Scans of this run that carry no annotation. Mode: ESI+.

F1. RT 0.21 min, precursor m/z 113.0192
68.9804 12
76.9282 5
84.9603 35
95.0079 100
113.0179 73

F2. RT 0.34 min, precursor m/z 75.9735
75.9440 100
75.9750 11
76.0087 2
76.0463 26

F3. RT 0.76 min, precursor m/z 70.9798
50.0016 10
56.9653 19
70.9803 100

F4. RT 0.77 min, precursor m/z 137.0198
86.9604 20
88.9953 14
90.9459 11
98.9560 18
101.0088 13
107.0286 18
107.9415 18
108.9871 37
118.9176 15
118.9419 100
118.9808 19
119.0148 29
119.0265 24
137.0200 88

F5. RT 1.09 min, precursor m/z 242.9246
90.9762 56
91.0282 2
106.9500 100
107.9914 8

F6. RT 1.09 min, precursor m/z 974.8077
226.9479 4
244.9263 1
362.9276 1
838.8321 1
940.8151 1
953.0583 1
974.8061 100

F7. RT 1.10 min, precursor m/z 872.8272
90.9754 28
158.9628 26
226.9506 100
227.9560 6
294.9379 11
362.9247 46
430.9110 59
498.9003 21
499.9006 3
566.8845 28
634.8725 15
702.8556 21
770.8452 19
838.8266 6

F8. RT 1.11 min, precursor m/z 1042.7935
226.9525 2
498.9041 1
634.8727 2
702.8502 1
703.7335 1
906.8203 2
941.3055 1
974.8031 1
1008.8018 2
1033.8041 1
1042.7931 100

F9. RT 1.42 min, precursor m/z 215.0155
80.9467 48
96.9194 3
98.9151 49
136.9294 60
144.1031 100
197.0416 33
215.0150 46

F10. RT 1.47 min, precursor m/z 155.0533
80.9463 32
90.9024 49
95.0208 24
109.0751 61
109.1078 3
118.9158 9
119.0910 49
136.9298 100
155.0562 92

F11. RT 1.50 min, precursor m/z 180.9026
83.0215 20
120.9601 4
127.0165 1
180.9033 100

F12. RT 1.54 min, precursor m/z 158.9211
61.0381 25
62.9815 13
100.9906 2
102.9409 2
126.9704 8
130.9416 1
140.9234 5
140.9511 15
140.9612 11
158.9226 100

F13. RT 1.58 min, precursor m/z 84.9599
84.9596 100
85.0293 21
85.0740 11
85.1098 1

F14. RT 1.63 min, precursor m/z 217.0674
65.0718 3
78.9515 11
80.9464 5
98.9174 15
123.0554 17
130.0421 5
140.9028 14
180.8989 10
181.1326 10
198.8871 13
199.0079 15
217.0668 100

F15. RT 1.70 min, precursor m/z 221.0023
62.9820 100
82.9444 46
87.0173 60
88.9959 65
94.0669 40
116.9916 35
117.0143 4
120.9637 33
128.9899 38
134.0379 16
142.0849 18
160.9783 16
184.9803 12
202.9286 42

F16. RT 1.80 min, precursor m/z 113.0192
60.9866 21
68.9823 15
68.9922 5
76.9279 100
76.9754 4
76.9964 40
92.9890 89
95.0060 17
103.0249 7

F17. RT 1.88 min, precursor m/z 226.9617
112.0501 8
118.9179 16
136.9308 100
180.9545 11
206.9563 5

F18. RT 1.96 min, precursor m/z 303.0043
80.9487 9
140.9610 8
166.9745 20
169.0061 14
172.8814 7
177.0311 10
184.9185 6
194.9627 41
205.0274 8
212.9375 12
212.9746 100
213.0443 7
248.9863 14
256.9421 7

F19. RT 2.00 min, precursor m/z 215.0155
113.0076 24
118.9171 18
136.9295 100
150.9990 55
168.9460 16
196.1628 10
215.0188 63

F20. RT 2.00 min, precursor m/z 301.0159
102.1260 14
103.1301 10
133.0060 15
135.0054 17
164.9791 100
177.0328 14
182.9890 17
187.0168 21
192.9723 15
205.0277 53
210.9839 89
250.8980 15
264.8793 14
282.8441 20

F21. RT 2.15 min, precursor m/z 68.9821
53.3906 4
68.9816 100

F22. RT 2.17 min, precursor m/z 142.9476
69.0336 50
69.0712 74
69.0875 14
89.0161 45
92.9008 16
99.0019 52
99.0217 7
122.9779 45
126.0900 100

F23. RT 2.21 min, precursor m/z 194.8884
84.9591 10
125.9163 4
135.0013 15
148.9979 12
159.0069 6
176.9648 11
176.9796 22
177.0379 2
177.1412 6
194.8889 100

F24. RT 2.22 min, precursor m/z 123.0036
62.0340 11
62.0577 1
70.9779 6
86.9552 10
90.9032 44
90.9787 10
92.9882 6
94.0125 5
95.0067 7
104.9275 10
104.9576 13
104.9692 9
123.0031 100

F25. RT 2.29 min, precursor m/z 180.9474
84.9581 38
121.0054 6
134.9437 13
136.9325 8
142.9106 8
144.9158 6
144.9621 20
144.9786 23
149.0025 18
152.8990 12
153.0132 17
162.9427 19
162.9775 16
180.9454 100

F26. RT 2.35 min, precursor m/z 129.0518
68.9971 100
69.0413 2
77.0038 16
87.0090 22
92.9682 15
97.0016 3
121.9169 2
129.0522 14

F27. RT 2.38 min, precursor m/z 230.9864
56.9633 61
84.9575 60
96.9976 18
100.9892 35
124.9920 100
126.9640 12
150.9693 23
168.9776 19
169.0391 13
169.9898 11
180.9704 19
194.8580 29
212.9994 30
213.9461 13

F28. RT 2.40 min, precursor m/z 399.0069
84.9565 21
98.9732 17
124.9907 54
136.0574 17
168.9806 22
169.0286 17
186.9903 100
206.9820 73
224.9939 18
267.0022 51
293.0179 85
318.9984 42
361.0196 18
381.0303 26

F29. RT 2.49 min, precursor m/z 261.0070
83.0348 58
109.0126 32
127.0259 42
136.9284 57
142.9449 100
152.9772 32
153.0044 56
154.9644 48
164.9273 74
206.9598 33
211.0035 66
222.9543 35
224.9013 41
225.0159 36

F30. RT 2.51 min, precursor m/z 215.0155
58.0646 7
84.9592 100
84.9945 5
152.8656 16
158.9001 20
164.8606 9
168.9201 32
168.9496 32
182.8798 25

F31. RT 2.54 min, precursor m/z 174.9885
87.0428 3
128.9867 7
129.0168 16
138.9987 12
142.9171 11
146.8947 7
146.9608 3
147.9030 11
154.9432 9
156.9323 5
156.9692 9
157.0134 15
157.0491 7
174.9901 100

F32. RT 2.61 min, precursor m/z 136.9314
86.9543 3
101.0047 11
108.9406 8
114.0002 11
118.9160 2
118.9904 4
119.0036 2
136.9304 100

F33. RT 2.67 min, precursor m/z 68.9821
68.9812 38
68.9967 13
69.0450 100
69.3869 12

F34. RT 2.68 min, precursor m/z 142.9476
65.0220 3
83.0226 2
110.9758 11
114.9414 8
124.9035 4
124.9346 7
124.9580 7
124.9955 5
142.9469 100

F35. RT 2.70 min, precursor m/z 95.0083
58.9517 7
64.9967 13
76.9278 12
76.9641 6
92.9925 12
95.0064 100

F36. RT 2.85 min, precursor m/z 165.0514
56.9408 13
56.9611 10
61.0383 19
88.9679 26
88.9988 11
91.0540 14
95.0478 48
101.9378 7
103.0522 12
119.0486 30
121.0642 14
123.0437 100
146.9608 7
147.0034 12

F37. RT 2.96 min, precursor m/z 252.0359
84.9581 16
87.0234 38
103.9991 37
115.0197 100
136.0596 67
160.0379 22
161.0237 22
174.8422 34
191.8526 33
198.0579 21
202.8010 28
206.8985 21
220.0806 18
234.9041 40

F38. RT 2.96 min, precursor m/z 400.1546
92.0167 41
115.0191 35
132.0989 27
143.0125 36
156.9754 26
160.0412 100
228.8954 34
285.9277 24
296.7295 41
302.0194 28
307.0077 50
322.8414 26
341.8491 31
346.8520 41

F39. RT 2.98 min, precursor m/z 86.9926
58.9523 27
59.0487 8
68.9819 100
86.9924 100

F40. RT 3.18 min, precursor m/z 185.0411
62.9343 20
74.9301 24
104.9481 14
120.9543 87
122.9690 63
124.9174 15
125.9381 19
136.9814 100
138.9667 14
148.9556 15
149.0730 17
152.9021 29
152.9795 55
166.9923 52

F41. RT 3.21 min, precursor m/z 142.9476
82.9419 6
83.0232 4
86.9474 2
106.9573 5
107.0296 3
107.0804 1
111.0073 1
113.9777 4
124.9348 7
124.9708 5
124.9953 12
128.9444 2
133.9746 3
142.9470 100

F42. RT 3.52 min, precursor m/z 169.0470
68.9795 9
75.0010 14
84.9564 9
86.9884 12
88.9309 17
90.9461 9
108.9125 13
118.9195 39
119.0069 15
122.9512 23
132.9041 23
133.0239 9
136.9077 8
136.9308 100

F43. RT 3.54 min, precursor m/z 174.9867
84.9630 10
100.9913 9
101.9998 3
110.9637 4
118.0334 6
128.9854 16
128.9988 11
138.9343 9
140.9109 2
142.9172 24
143.0008 6
147.0242 3
156.9760 6
174.9891 100

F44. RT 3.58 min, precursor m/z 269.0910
137.0452 59
171.0213 18
213.8735 13
227.8430 13
236.9121 15
236.9444 32
237.0172 19
249.8854 32
250.8413 25
250.8848 22
250.9062 18
250.9253 18
250.9519 40
269.0896 100

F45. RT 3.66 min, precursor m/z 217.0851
71.0459 29
72.0446 22
80.9224 21
132.8848 22
154.9396 37
166.9921 48
168.9662 57
171.0229 28
180.9729 22
182.9098 27
184.9525 31
184.9843 28
198.9176 24
217.0889 100

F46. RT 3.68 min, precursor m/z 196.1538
84.9595 100
88.9974 79
98.9824 40
101.9397 53
103.9969 32
113.9408 41
132.0268 33
134.9170 39
139.1210 31
150.9149 88
150.9471 55
163.1193 24
163.9520 23
178.8733 22

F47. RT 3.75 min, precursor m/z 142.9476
83.0210 13
107.0279 4
110.0113 2
110.9454 13
110.9730 1
123.0033 1
124.9248 6
124.9398 13
124.9642 6
124.9910 14
142.9483 100

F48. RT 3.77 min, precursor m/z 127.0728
62.9480 10
62.9812 11
64.9970 13
76.9275 22
76.9628 12
76.9937 7
79.0133 100
92.9916 7
94.9760 7
95.0072 35
105.0054 18
107.0074 8
109.0250 34
118.9266 11

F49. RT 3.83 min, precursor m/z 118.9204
62.9806 3
68.9810 5
83.0485 2
86.9639 9
90.9015 7
90.9521 2
90.9796 9
101.0082 100
101.0601 3
118.9202 30

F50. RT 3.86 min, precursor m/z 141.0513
55.0041 35
63.9427 29
70.9844 24
74.9287 22
76.9281 100
78.9843 24
80.9464 52
86.9916 23
90.9024 47
95.0080 26
109.0233 60
122.9141 35
122.9410 46
122.9945 69

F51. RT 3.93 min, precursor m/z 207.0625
84.9597 100
100.9921 82
116.9311 38
118.9388 26
142.9471 38
145.0414 30
152.9064 27
154.9748 24
156.9552 24
162.9063 62
162.9220 58
170.9460 23
176.1045 41
188.9042 33

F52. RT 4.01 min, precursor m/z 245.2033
84.9571 100
132.0626 78
136.9317 62
142.1058 48
168.9686 28
180.8951 41
182.9329 28
185.0392 47
210.0034 30
226.8891 37
226.9281 52
227.0002 49
227.0992 32
239.8445 34

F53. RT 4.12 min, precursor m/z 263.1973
55.0511 19
72.0451 15
80.9503 17
82.9443 17
116.1047 15
130.0858 50
156.1367 41
174.1488 100
198.8986 21
212.9008 17
224.9109 35
230.9578 21
244.9862 14
263.2004 51

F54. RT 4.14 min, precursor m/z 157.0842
74.9311 24
83.0490 85
88.9520 37
92.8977 53
92.9752 22
106.9579 100
111.9902 39
120.9574 52
121.0016 53
122.9097 46
124.9248 47
138.9615 42
139.0374 20
157.0832 78

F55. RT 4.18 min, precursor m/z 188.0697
52.9472 22
58.0647 24
86.9924 15
97.9347 31
108.9733 94
118.9190 37
127.8982 49
134.9417 100
134.9777 4
138.9617 31
151.9085 22
152.8979 25
153.9763 40

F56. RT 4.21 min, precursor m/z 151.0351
56.9428 13
60.9846 10
64.9953 14
68.9801 17
78.9862 34
86.9574 22
88.9980 35
95.0083 15
100.9286 10
101.0100 18
103.0140 100
119.0086 48
120.9796 17
133.0224 41

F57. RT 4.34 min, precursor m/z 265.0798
80.9474 65
84.9601 100
110.9727 65
118.9169 49
136.9283 50
139.0358 62
149.0331 97
149.9046 59
174.8690 69
229.8794 90
246.9259 60
246.9524 77
248.0544 69
265.0806 87

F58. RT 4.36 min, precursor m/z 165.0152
56.9413 36
56.9635 14
68.9837 18
84.9682 23
86.9519 66
88.9702 29
100.9321 100
102.9421 15
102.9685 22
103.0147 18
116.9939 23
119.0080 17
133.0250 36
147.0074 14

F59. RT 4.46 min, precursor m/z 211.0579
70.0656 66
84.9597 100
118.9197 18
122.9686 28
125.0260 35
161.0165 31
174.8806 24
178.9572 22
192.9318 10

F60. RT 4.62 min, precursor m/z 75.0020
60.9570 13
65.9790 100
66.0196 4
75.0021 76

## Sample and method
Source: Mus musculus
Acquired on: 6545 Q-TOF LC/MS
Preparation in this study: BALF extracted with chloroform-methanol-water (1:3:1); LC-MS/MS on Agilent 6545 Q-TOF, Poroshell 120 SB-C18 column (2.1x100 mm, 2.7 um), positive mode.
Latitude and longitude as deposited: 40.00 N, 83.02 W
Material: bronchoalveolar lavage fluid
Health: ARDS model
Extract: chloroform-methanol-water (1:3:1)
Treatment: sham (no EV treatment)
Data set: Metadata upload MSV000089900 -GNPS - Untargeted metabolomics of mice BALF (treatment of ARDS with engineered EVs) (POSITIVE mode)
